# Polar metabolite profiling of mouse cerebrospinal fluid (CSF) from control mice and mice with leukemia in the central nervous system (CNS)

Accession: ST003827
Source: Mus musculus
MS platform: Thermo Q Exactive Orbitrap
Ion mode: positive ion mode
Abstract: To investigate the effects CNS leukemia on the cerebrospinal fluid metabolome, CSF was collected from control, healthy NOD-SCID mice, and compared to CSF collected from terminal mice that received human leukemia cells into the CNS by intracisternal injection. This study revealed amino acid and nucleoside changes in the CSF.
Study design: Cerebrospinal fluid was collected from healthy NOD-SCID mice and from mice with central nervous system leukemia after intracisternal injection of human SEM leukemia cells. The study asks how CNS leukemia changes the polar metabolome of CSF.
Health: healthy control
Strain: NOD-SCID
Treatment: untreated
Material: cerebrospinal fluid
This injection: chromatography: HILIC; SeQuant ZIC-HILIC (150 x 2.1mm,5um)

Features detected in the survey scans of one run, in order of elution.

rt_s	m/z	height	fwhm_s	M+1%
618	423.078	4.5e5	10	-
618	216.014	4.2e5	11	-
618	74.024	2.8e5	16	-
619	422.128	7.6e5	60	-
619	292.113	7.4e5	37	-
619	394.133	5.1e5	88	-
619	384.092	5.1e5	29	-
619	305.049	4.4e5	21	-
619	308.133	3.1e5	27	-
619	376.123	2.8e5	25	-
619	207.097	2.7e5	30	-
619	311.086	2.7e5	30	-
621	245.112	1.5e6	21	-
621	215.066	8.9e5	19	-
621	185.111	4.9e5	78	-
621	72.044	3.8e5	32	-
621	166.084	3.6e5	13	-
621	237.107	3.1e5	21	-
622	178.071	2.3e6	37	-
622	305.097	1.7e6	16	-
622	296.097	1.5e6	75	-
622	320.108	1.4e6	14	-
622	356.129	1.0e6	10	-
622	374.107	8.1e5	41	-
622	299.086	5.3e5	27	-
622	317.097	4.8e5	52	-
622	305.145	4.3e5	10	-
622	241.081	3.1e5	22	-
622	379.134	3.0e5	19	-
622	197.055	2.9e5	21	-
622	150.064	2.8e5	21	-
622	428.139	2.6e5	24	-
622	302.097	2.6e5	13	-
622	148.054	2.4e5	17	-
622	103.039	2.3e5	19	-
624	236.123	2.1e6	13	-
624	158.044	1.4e6	91	-
624	176.066	1.2e6	13	-
624	380.118	1.1e6	70	-
624	352.123	9.8e5	67	-
624	335.107	9.8e5	29	-
624	303.081	9.1e5	46	-
624	239.066	8.6e5	17	-
624	288.071	8.4e5	51	-
624	410.128	8.2e5	37	-
624	360.092	7.9e5	113	-
624	434.128	6.1e5	54	-
624	436.107	6.0e5	60	-
624	235.056	4.9e5	24	-
624	404.117	4.7e5	56	-
624	252.118	4.1e5	8	-
624	196.081	3.7e5	22	-
624	237.079	3.5e5	54	-
624	169.060	2.7e5	6	-
626	326.107	1.4e6	19	-
626	350.107	9.8e5	60	-
626	173.055	7.3e5	25	-
626	215.055	6.5e5	13	-
626	233.065	6.1e5	14	-
626	273.071	4.9e5	59	-
626	347.107	4.6e5	91	-
626	428.083	4.6e5	17	-
626	374.118	3.7e5	6	-
626	309.100	2.9e5	24	-
626	446.092	2.8e5	17	-
626	306.118	2.5e5	17	-
626	145.061	2.4e5	11	-
627	312.128	1.3e6	17	-
627	195.076	1.1e6	46	-
627	156.029	6.0e5	30	-
627	262.102	5.7e5	17	-
627	285.071	5.5e5	16	-
627	358.076	3.9e5	92	-
627	232.100	3.4e5	11	-
627	85.028	3.0e5	30	-
627	277.074	2.7e5	11	-
629	177.066	9.0e5	25	-
629	233.026	6.3e5	13	-
629	382.133	5.6e5	84	-
629	400.086	4.9e5	21	-
629	173.044	4.5e5	11	-
629	323.107	4.0e5	46	-
629	375.102	3.5e5	56	-
629	289.066	3.2e5	8	-
630	248.076	2.2e6	37	-
630	206.066	1.7e6	16	-
630	174.039	1.3e6	17	-
630	226.055	1.2e6	13	-
630	146.045	1.1e6	29	-
630	216.050	9.2e5	40	-
630	113.023	7.7e5	21	-
630	332.097	7.5e5	54	-
630	188.055	7.4e5	35	-
630	289.052	7.1e5	11	-
630	249.059	4.3e5	8	-
630	367.133	3.9e5	32	-
630	366.066	3.6e5	10	-
630	295.084	3.4e5	67	-
630	395.128	3.1e5	38	-
630	449.090	2.5e5	25	-
632	232.081	2.5e6	37	10
632	275.087	2.3e6	100	13
632	276.071	2.1e6	59	-
632	261.071	2.0e6	14	-
632	235.092	1.9e6	16	-
632	348.091	1.7e6	22	-
632	290.086	1.7e6	35	-
632	164.055	1.6e6	11	-
632	260.196	1.4e6	19	-
632	371.060	1.3e6	21	-
632	366.102	1.3e6	59	-
632	242.065	1.3e6	35	-
632	309.128	1.2e6	16	-
632	354.102	1.1e6	54	-
632	214.071	1.1e6	59	-
632	392.118	9.9e5	38	-
632	217.081	9.2e5	16	-
632	396.112	8.6e5	75	-
632	208.081	7.4e5	40	-
632	398.128	7.3e5	32	-
632	300.070	4.9e5	49	-
632	439.019	4.7e5	10	-
632	340.064	4.6e5	21	-
632	448.106	4.2e5	78	-
632	180.065	4.2e5	37	-
632	444.078	3.7e5	16	-
632	405.113	3.6e5	72	-
632	462.123	3.3e5	73	-
632	300.082	3.0e5	11	-
632	387.103	2.9e5	48	-
632	269.076	2.8e5	35	-
632	342.102	2.8e5	21	-
632	349.134	2.7e5	6	-
632	447.072	2.7e5	22	-
632	248.041	2.7e5	8	-
632	389.118	2.5e5	21	-
634	165.087	2.2e6	13	-
634	291.081	1.9e6	16	-
634	224.055	5.2e5	35	-
634	251.040	5.2e5	11	-
634	365.068	4.5e5	22	-
634	295.113	3.4e5	32	-
634	459.073	3.4e5	16	-
634	178.050	3.0e5	35	-
634	102.074	3.0e5	27	-
634	170.081	2.9e5	99	-
634	421.108	2.0e5	14	-
635	277.102	1.1e6	17	-
635	140.070	2.6e5	38	-
637	230.056	2.8e5	10	-
638	212.055	2.3e6	19	14
638	304.102	1.6e6	84	-
638	186.039	1.1e6	51	-
638	206.113	9.4e5	24	-
638	168.029	7.7e5	14	-
638	196.060	6.6e5	52	-
638	338.118	6.3e5	32	-
638	267.090	5.6e5	57	-
638	194.044	5.3e5	25	-
638	480.134	4.4e5	38	-
638	436.341	3.1e5	30	-
638	171.040	2.7e5	10	-
638	152.070	2.6e5	27	-
640	142.026	2.7e6	14	-
640	201.050	2.1e6	13	-
640	393.113	7.3e5	17	-
640	182.044	6.3e5	30	-
640	210.076	5.1e5	19	-
640	276.155	5.0e5	8	-
640	333.092	4.9e5	64	-
640	307.065	4.5e5	24	-
640	379.086	3.5e5	54	-
640	247.139	3.3e5	10	-
642	183.040	4.5e5	29	-
642	247.128	4.2e5	13	-
642	219.133	4.1e5	8	-
642	468.134	4.0e5	68	-
642	254.065	3.5e5	72	-
643	244.045	1.1e6	21	-
643	424.144	5.5e5	21	-
643	314.087	4.7e5	41	-
643	144.102	3.4e5	6	-
643	279.118	3.3e5	14	-
643	379.133	2.6e5	27	-
643	470.150	2.6e5	81	-
645	128.034	2.3e6	67	-
645	272.076	1.9e6	43	-
645	387.091	9.8e5	49	-
645	454.154	8.1e5	19	-
645	426.123	6.6e5	45	-
645	418.097	6.1e5	89	-
645	207.061	4.9e5	33	-
645	149.023	4.7e5	454	-
645	367.076	3.8e5	14	-
645	428.274	3.7e5	99	-
645	266.149	3.7e5	24	-
645	194.092	2.8e5	25	-
645	154.097	2.5e5	6	-
645	183.028	2.0e5	21	-
646	391.086	1.6e6	19	-
